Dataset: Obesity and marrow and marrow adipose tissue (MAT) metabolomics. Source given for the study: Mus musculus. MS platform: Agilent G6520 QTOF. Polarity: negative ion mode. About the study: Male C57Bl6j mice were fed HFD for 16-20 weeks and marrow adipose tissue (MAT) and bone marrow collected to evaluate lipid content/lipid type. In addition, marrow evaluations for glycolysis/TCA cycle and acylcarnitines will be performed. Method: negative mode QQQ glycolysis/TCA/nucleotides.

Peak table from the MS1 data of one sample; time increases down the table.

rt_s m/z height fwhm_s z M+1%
1367 235.924 8.7e2 50 - -
1367 591.337 7.6e2 19 - -
1369 418.232 1.0e3 32 - -
1369 673.350 7.8e2 29 1 43
1370 250.984 9.7e2 10 - -
1371 531.304 8.3e2 22 - -
1371 516.297 7.6e2 18 - -
1372 456.834 7.9e2 56 - -
1374 177.040 7.6e2 11 - -
1375 504.297 1.6e3 67 - -
1375 671.338 9.2e2 83 - -
1375 230.920 9.0e2 7 - -
1375 174.060 7.7e2 45 - -
1376 209.064 1.1e3 51 - -
1376 291.100 8.9e2 9 - -
1376 475.287 7.6e2 9 - -
1377 447.271 8.7e2 80 - -
1377 459.312 7.9e2 18 - -
1377 516.291 7.7e2 7 - -
1378 233.060 1.1e3 17 - -
1378 491.272 1.1e3 55 - -
1378 214.915 9.1e2 36 - -
1379 194.937 1.1e3 21 - -
1379 248.046 1.0e3 27 - -
1380 250.980 1.0e3 11 - -
1384 446.243 1.0e3 29 - -
1384 546.318 7.9e2 25 - -
1384 329.031 7.8e2 13 - -
1385 261.057 1.1e3 40 - -
1386 477.270 1.2e3 64 - -
1386 197.039 1.0e3 44 - -
1386 419.215 9.5e2 31 - -
1387 257.823 9.5e2 11 - -
1388 390.255 9.7e2 95 - -
1390 505.277 1.2e3 10 - -
1390 445.253 8.3e2 8 - -
1391 434.300 1.3e3 27 - -
1391 253.021 1.0e3 11 - -
1393 473.273 1.4e3 88 - -
1395 346.882 1.1e3 7 - -
1395 291.095 8.7e2 21 - -
1396 327.019 1.6e3 73 - -
1396 250.977 1.0e3 6 - -
1396 289.101 8.1e2 9 - -
1397 275.108 8.9e2 25 - -
1397 194.938 8.6e2 14 - -
1398 368.887 7.6e2 98 - -
1399 329.095 8.9e2 39 - -
1401 348.884 9.3e2 15 - -
1402 371.875 7.8e2 17 - -
1403 174.059 8.1e2 11 - -
1404 256.238 1.7e3 217 - -
1405 502.264 1.0e3 46 - -
1405 177.040 8.2e2 16 - -
1406 439.879 1.0e3 86 - -
1410 253.021 1.2e3 23 - -
1411 329.924 1.4e3 7 - -
1411 253.017 1.1e3 8 - -
1412 456.833 9.6e2 53 - -
1414 119.018 1.2e3 5 - -
1414 371.871 8.4e2 124 - -
1414 285.100 7.8e2 22 - -
1415 532.318 7.9e2 14 - -
1416 434.297 1.1e3 20 - -
1417 194.941 9.7e2 13 - -
1417 486.255 9.5e2 107 - -
1417 367.886 8.2e2 12 - -
1418 339.036 1.3e3 51 - -
1419 408.287 8.6e2 9 - -
1419 579.333 7.9e2 16 - -
1420 119.016 1.5e3 8 - -
1420 250.980 1.1e3 11 - -
1420 214.916 1.0e3 26 - -
1420 291.097 9.4e2 10 - -
1421 515.285 1.4e3 131 - -
1422 343.995 8.3e2 7 - -
1423 343.999 1.1e3 13 - -
1423 235.925 1.0e3 35 - -
1423 446.241 9.5e2 17 - -
1424 315.908 9.1e2 16 - -
1425 345.089 1.1e3 10 - -
1425 416.271 9.6e2 141 - -
1425 531.305 8.7e2 23 - -
1425 464.269 8.4e2 27 - -
1426 248.046 1.1e3 78 - -
1426 367.890 9.2e2 107 - -
1427 260.921 1.7e3 332 - -
1428 331.921 1.3e3 95 - -
1428 346.879 1.2e3 73 - -
1428 329.926 1.2e3 35 - -
1428 444.868 9.1e2 164 - -
1428 291.092 7.9e2 16 - -
1428 673.354 7.8e2 7 - -
1429 294.891 1.7e3 103 - -
1430 274.054 1.2e3 37 - -
1431 275.108 1.1e3 45 - -
1432 253.019 1.3e3 22 - -
1432 309.103 8.7e2 78 - -
1432 194.937 8.0e2 12 - -
1433 297.824 1.0e3 53 - -
1433 408.284 7.9e2 44 - -
1434 486.259 8.2e2 8 - -
1434 521.011 8.1e2 11 - -
1434 475.846 7.7e2 60 - -
1436 177.043 1.1e3 98 - -
1437 329.089 7.9e2 13 - -
1438 515.290 1.3e3 10 1 51
1438 635.360 1.1e3 38 - -
1439 331.923 1.1e3 15 - -
1439 502.259 8.5e2 11 - -
1439 250.980 8.1e2 10 - -
1440 491.271 9.2e2 56 - -
1441 470.263 1.1e3 10 - -
1443 197.039 9.7e2 40 - -
1443 502.264 8.3e2 24 - -
1444 329.926 1.2e3 14 - -
1444 212.930 1.1e3 14 - -
1444 329.093 8.2e2 11 - -
1444 348.883 7.8e2 4 - -
1445 209.065 1.1e3 57 - -
1446 343.996 8.9e2 19 - -
1448 356.997 9.5e2 101 - -
1451 294.891 1.4e3 69 - -
1452 233.061 1.2e3 21 - -
1452 327.020 1.1e3 8 - -
1452 456.831 8.7e2 20 - -
1453 488.285 1.7e3 46 - -
1455 505.283 9.3e2 91 - -
1456 214.916 1.0e3 69 - -
1457 418.233 8.9e2 56 - -
1457 285.049 8.6e2 30 - -
1457 275.937 7.9e2 24 - -
1458 345.092 1.1e3 94 - -
1459 578.814 9.2e2 9 1 48
1460 475.846 9.9e2 154 - -
1461 530.321 9.8e2 59 - -
1461 447.276 9.2e2 18 - -
1462 119.018 1.7e3 43 - -
1464 194.940 1.0e3 41 - -
1466 518.853 1.4e3 208 1 39
1467 504.295 1.1e3 21 - -
1467 343.999 1.0e3 54 - -
1467 287.067 7.6e2 18 - -
1468 412.827 8.8e2 116 - -
1468 255.826 8.4e2 27 - -
1468 460.234 7.6e2 33 - -
1469 331.922 1.4e3 185 - -
1471 470.259 1.2e3 109 - -
1474 261.059 1.2e3 115 - -
1474 535.812 7.5e2 78 1 56
1475 327.021 1.1e3 16 - -
1477 439.878 1.2e3 197 - -
1477 517.277 9.5e2 20 - -
1478 212.932 1.2e3 131 - -
1479 473.268 7.8e2 17 - -
1482 444.244 1.3e3 49 - -
1482 446.242 7.8e2 32 - -
1483 473.850 8.1e2 53 - -
1484 116.966 9.2e2 31 - -
1484 449.289 8.3e2 10 - -
1486 194.937 1.1e3 9 - -
1488 380.908 1.3e3 196 - -
1488 329.033 8.5e2 22 - -
1491 297.824 9.0e2 25 - -
1491 367.889 8.3e2 58 - -
1491 434.302 7.5e2 10 - -
1492 291.094 8.3e2 15 - -
1494 472.252 9.4e2 56 - -
1494 473.277 7.8e2 11 - -
1495 235.926 8.5e2 42 - -
1496 293.893 1.6e3 379 - -
1496 274.055 7.7e2 30 - -
1498 197.809 7.9e2 33 - -
1500 534.816 1.0e3 8 - -
1501 441.875 8.2e2 122 - -
1501 250.985 8.2e2 10 - -
1502 329.926 1.4e3 154 - -
1503 291.098 9.5e2 16 - -
1504 253.021 1.3e3 57 - -
1505 473.273 9.1e2 15 - -
1505 116.964 8.1e2 16 - -
1505 329.095 7.9e2 15 - -
1509 194.941 1.2e3 26 - -
1509 418.233 7.9e2 20 - -
1512 284.270 1.3e3 84 - -
1513 529.293 9.8e2 42 - -
1513 285.103 8.4e2 11 - -
1514 233.062 1.1e3 22 - -
1514 285.049 8.9e2 80 - -
1515 209.066 1.0e3 99 - -
1518 490.282 8.8e2 34 - -
1518 250.981 8.3e2 67 - -
1518 196.994 8.0e2 23 - -
1518 444.873 7.6e2 14 - -
1520 504.298 9.9e2 11 - -
1522 327.019 1.3e3 94 - -
1523 398.866 1.7e3 205 - -
1523 344.000 8.7e2 39 - -
1523 291.089 7.6e2 7 - -
1525 490.280 8.7e2 16 - -
